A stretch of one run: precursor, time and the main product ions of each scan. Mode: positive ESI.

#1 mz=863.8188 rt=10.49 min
VS (over 70%) | 564.5061, 590.5216
S (30 to 70%) | 563.5025, 565.5179, 566.5218, 576.5047, 578.5208, 589.5168, 604.5367
M (10 to 30%) | 562.4879, 575.5018, 577.5181, 592.5377, 603.5374

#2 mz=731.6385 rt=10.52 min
VS (over 70%) | 59.0635, 184.0719
M (10 to 30%) | 695.5512
W (up to 10%) | 58.0705

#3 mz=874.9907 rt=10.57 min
VS (over 70%) | 575.5007, 577.5182, 601.5167
M (10 to 30%) | 603.5338, 857.7568

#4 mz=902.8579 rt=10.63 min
VS (over 70%) | 601.5171, 603.5320, 605.5474
M (10 to 30%) | 577.5187, 629.5499, 885.7896
W (up to 10%) | 263.2375, 339.2904, 575.5033, 867.7786

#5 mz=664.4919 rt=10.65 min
VS (over 70%) | 369.3515
W (up to 10%) | 287.2771, 552.3360, 563.4131, 577.4166, 608.3843, 629.5369

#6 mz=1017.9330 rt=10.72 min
VS (over 70%) | 1017.9313
S (30 to 70%) | 369.3500
W (up to 10%) | 102.1288, 957.7277, 959.8016

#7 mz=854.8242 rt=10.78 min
VS (over 70%) | 580.5352, 581.5406
S (30 to 70%) | 552.5051, 553.5078
M (10 to 30%) | 551.5003, 579.5345
W (up to 10%) | 609.5769

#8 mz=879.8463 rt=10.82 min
VS (over 70%) | 578.5214, 580.5367, 606.5533
S (30 to 70%) | 577.5165, 579.5333, 605.5488

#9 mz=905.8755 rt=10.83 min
VS (over 70%) | 604.5374, 606.5528
S (30 to 70%) | 603.5336, 605.5504
M (10 to 30%) | 607.5655, 608.5690, 632.5692
W (up to 10%) | 575.5036, 576.5056, 578.5212, 631.5642, 888.8057

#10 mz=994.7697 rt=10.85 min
VS (over 70%) | 738.6981
S (30 to 70%) | 369.3533, 695.6008, 737.6857, 738.6664, 977.8573
M (10 to 30%) | 370.3548, 579.5400, 580.5369, 601.5242, 625.5211, 673.5998, 909.7487
W (up to 10%) | 936.8048

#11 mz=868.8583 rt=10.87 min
VS (over 70%) | 580.5359, 581.5387
S (30 to 70%) | 579.5331

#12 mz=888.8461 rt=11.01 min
VS (over 70%) | 589.5505, 591.5655, 615.5715
S (30 to 70%) | 593.5862, 601.5146, 871.8046
M (10 to 30%) | 563.5388, 565.5534, 587.5268, 603.5278, 617.5844
W (up to 10%) | 573.4803, 575.4946, 871.8651

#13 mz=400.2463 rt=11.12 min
VS (over 70%) | 88.1131
S (30 to 70%) | 400.2520
W (up to 10%) | 271.1568, 339.9688, 341.0992, 383.2800

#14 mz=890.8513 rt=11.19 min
VS (over 70%) | 890.8442
S (30 to 70%) | 591.5681, 593.5831, 617.5856
M (10 to 30%) | 589.5536
W (up to 10%) | 547.4688, 575.5036, 577.5178, 603.5338, 619.6038, 645.6184, 873.8237

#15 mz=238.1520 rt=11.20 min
VS (over 70%) | 88.1141, 238.1520
S (30 to 70%) | 196.1447
M (10 to 30%) | 84.0824, 112.0512, 154.0617, 154.0990, 155.0808, 155.1207, 179.0830, 196.1069, 221.1537
W (up to 10%) | 127.0910, 210.1611

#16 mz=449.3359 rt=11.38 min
VS (over 70%) | 449.3407
S (30 to 70%) | 59.0629
W (up to 10%) | 88.1143, 102.1276, 414.3075

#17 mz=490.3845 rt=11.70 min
VS (over 70%) | 490.3882
S (30 to 70%) | 100.1125
M (10 to 30%) | 88.1132
W (up to 10%) | 83.0878, 102.1299, 149.0231, 318.1044, 371.2415, 391.2858, 430.0959, 455.3262, 473.2950, 473.3246, 473.3638

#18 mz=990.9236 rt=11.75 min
VS (over 70%) | 605.5494, 689.6436, 691.6590
S (30 to 70%) | 633.5806, 661.6122
M (10 to 30%) | 577.5184, 717.6744
W (up to 10%) | 663.6270

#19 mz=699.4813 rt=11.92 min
VS (over 70%) | 579.5341, 601.5173
W (up to 10%) | 639.1631

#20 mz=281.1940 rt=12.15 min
VS (over 70%) | 281.1979
S (30 to 70%) | 160.9873
M (10 to 30%) | 84.0821, 127.0870, 197.1010, 221.0430, 239.1504
W (up to 10%) | 98.9754, 100.9759, 151.0269, 161.0347, 198.1243, 198.1614, 222.1597

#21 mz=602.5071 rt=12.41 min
VS (over 70%) | 602.5148
S (30 to 70%) | 88.1130

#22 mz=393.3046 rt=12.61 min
VS (over 70%) | 149.0232, 150.0267
S (30 to 70%) | 151.0280
M (10 to 30%) | 167.0339, 168.0366, 281.1651
W (up to 10%) | 71.0874, 169.0387, 280.1618

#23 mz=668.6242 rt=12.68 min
VS (over 70%) | 369.3514
S (30 to 70%) | 370.3546, 371.3584, 668.6255

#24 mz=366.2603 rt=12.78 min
VS (over 70%) | 88.1126, 279.0930
M (10 to 30%) | 366.2599
W (up to 10%) | 201.0460, 331.2488

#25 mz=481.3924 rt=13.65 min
VS (over 70%) | 481.3950
S (30 to 70%) | 88.1134, 413.2670
M (10 to 30%) | 89.1164
W (up to 10%) | 90.1196, 394.2318, 394.2721

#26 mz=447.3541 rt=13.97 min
VS (over 70%) | 149.0233, 447.3479
M (10 to 30%) | 102.1290, 141.1647, 165.0909, 166.0931, 167.0330, 307.1927, 364.1949, 365.1061, 365.1360, 429.0966, 430.3726
W (up to 10%) | 282.9623

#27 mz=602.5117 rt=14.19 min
VS (over 70%) | 602.5153
S (30 to 70%) | 88.1132
W (up to 10%) | 525.2117, 555.2563

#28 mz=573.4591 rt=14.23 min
VS (over 70%) | 573.4633
M (10 to 30%) | 59.0631
W (up to 10%) | 88.1135, 252.9838, 413.2674, 453.1817, 455.2271, 513.1823, 513.2416, 513.2552, 556.4295

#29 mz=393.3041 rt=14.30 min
VS (over 70%) | 149.0229, 150.0262
S (30 to 70%) | 151.0279
M (10 to 30%) | 167.0340, 168.0372, 281.1648
W (up to 10%) | 71.0874, 169.0383, 280.1621

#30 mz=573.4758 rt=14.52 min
VS (over 70%) | 59.0633
M (10 to 30%) | 513.1881, 556.4229
W (up to 10%) | 88.1114, 252.9846, 384.3229, 455.2158, 538.3377

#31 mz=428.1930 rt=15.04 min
VS (over 70%) | 88.1132, 102.1283, 428.1980
W (up to 10%) | 116.1445, 271.1544, 323.9543, 356.8761, 367.9738, 368.1460

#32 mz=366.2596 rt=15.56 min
VS (over 70%) | 279.0937
S (30 to 70%) | 88.1133
M (10 to 30%) | 366.2621
W (up to 10%) | 201.0454, 331.2524

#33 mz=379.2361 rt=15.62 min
VS (over 70%) | 296.1617, 300.8839
S (30 to 70%) | 214.9548, 236.1407, 258.9672, 296.1929
M (10 to 30%) | 84.0830, 88.1135, 194.0929, 282.8725, 319.0053, 319.2000, 337.1846, 337.2249

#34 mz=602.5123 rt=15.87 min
VS (over 70%) | 602.5159
S (30 to 70%) | 88.1135
W (up to 10%) | 525.2239

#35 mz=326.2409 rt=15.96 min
VS (over 70%) | 88.1133
M (10 to 30%) | 265.9554, 309.2253
W (up to 10%) | 89.1165, 102.1287, 107.9674, 225.1241, 239.1552, 265.9872, 267.1302, 284.1918

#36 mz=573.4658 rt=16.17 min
VS (over 70%) | 573.4658
M (10 to 30%) | 59.0634
W (up to 10%) | 88.1145, 252.9843, 253.9884, 356.2880, 413.2639, 414.2790, 453.1765, 513.1529, 513.1935, 513.2620, 538.3289, 556.4301

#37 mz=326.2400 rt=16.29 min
VS (over 70%) | 88.1136
M (10 to 30%) | 265.9560, 309.2279
W (up to 10%) | 89.1163, 181.0142, 225.1230, 239.1508, 265.9896, 266.1494, 284.1926, 309.1638, 309.1917

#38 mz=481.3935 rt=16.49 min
VS (over 70%) | 481.3980
S (30 to 70%) | 88.1134, 413.2654
M (10 to 30%) | 89.1168
W (up to 10%) | 90.1196, 102.1309, 256.9990, 394.2188, 394.2440

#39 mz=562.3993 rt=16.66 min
VS (over 70%) | 562.3978
M (10 to 30%) | 88.1132
W (up to 10%) | 102.1303, 359.1715, 459.2302, 475.2665, 475.2927, 479.2704, 482.4164, 502.1004, 502.2819, 504.1956, 545.3506, 545.5247

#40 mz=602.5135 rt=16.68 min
VS (over 70%) | 602.5139
S (30 to 70%) | 88.1134
W (up to 10%) | 525.2172, 555.2641, 585.4539

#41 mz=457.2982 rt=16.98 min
VS (over 70%) | 397.2930
M (10 to 30%) | 88.1135, 173.0415, 285.1672, 440.2683
W (up to 10%) | 102.1292, 155.0328, 198.9887, 263.0186

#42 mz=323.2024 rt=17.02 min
VS (over 70%) | 262.9820
M (10 to 30%) | 98.9758, 104.9931
W (up to 10%) | 84.0839, 88.1139, 159.0317, 159.0694, 197.1335, 203.0237, 219.0916, 236.1439, 240.1676, 281.1943, 305.2456

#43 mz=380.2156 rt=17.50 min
VS (over 70%) | 102.1286, 380.2169
S (30 to 70%) | 279.0933
M (10 to 30%) | 88.1133, 259.9386
W (up to 10%) | 60.0843, 201.0477, 251.0477, 293.1908, 297.1599, 301.8788, 319.8781, 363.2018

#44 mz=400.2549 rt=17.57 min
VS (over 70%) | 88.1135
S (30 to 70%) | 400.2494
W (up to 10%) | 271.1561, 339.9662, 383.2754

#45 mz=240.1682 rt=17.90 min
VS (over 70%) | 127.0867
S (30 to 70%) | 85.0406, 240.1703
M (10 to 30%) | 198.0861, 198.1238
W (up to 10%) | 84.0819, 139.0854, 149.0208, 156.0787, 171.0804, 181.0985, 195.1241, 198.1576, 223.1204

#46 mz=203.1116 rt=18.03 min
VS (over 70%) | 82.9985, 101.0092, 143.0540
S (30 to 70%) | 203.1113
M (10 to 30%) | 143.0195, 173.1060
W (up to 10%) | 101.9506, 101.9746, 128.9496, 145.0766, 161.0723, 161.0972, 185.0826, 186.1320

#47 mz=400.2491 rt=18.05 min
VS (over 70%) | 88.1139
S (30 to 70%) | 400.2499
M (10 to 30%) | 257.9646, 383.2852
W (up to 10%) | 74.0979, 165.0895, 271.1528, 279.9322, 299.1535, 338.9741, 339.9759, 382.3255

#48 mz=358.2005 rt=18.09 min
VS (over 70%) | 341.0929
M (10 to 30%) | 256.9643, 358.1994

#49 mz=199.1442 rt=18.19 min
VS (over 70%) | 199.1436
S (30 to 70%) | 98.9774, 157.0964, 157.9760
M (10 to 30%) | 98.9651, 139.0867, 158.0158, 180.9796
W (up to 10%) | 57.9379, 72.0434, 87.0565, 114.0284, 138.9675, 140.0726

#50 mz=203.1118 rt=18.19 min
VS (over 70%) | 82.9994, 101.0093, 143.0557
S (30 to 70%) | 203.1120
M (10 to 30%) | 143.0188
W (up to 10%) | 101.9497, 159.0749

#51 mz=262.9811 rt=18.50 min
VS (over 70%) | 143.0545, 203.1136, 262.9835
S (30 to 70%) | 82.9994, 101.0096, 104.9935, 143.0190, 203.0752
M (10 to 30%) | 162.0082
W (up to 10%) | 101.9509, 174.8988, 180.9780, 203.0330, 218.8865

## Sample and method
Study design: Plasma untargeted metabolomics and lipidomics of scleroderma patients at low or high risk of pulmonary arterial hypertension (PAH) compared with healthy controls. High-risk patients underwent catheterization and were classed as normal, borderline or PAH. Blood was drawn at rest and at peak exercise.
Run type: pooled QC
Method: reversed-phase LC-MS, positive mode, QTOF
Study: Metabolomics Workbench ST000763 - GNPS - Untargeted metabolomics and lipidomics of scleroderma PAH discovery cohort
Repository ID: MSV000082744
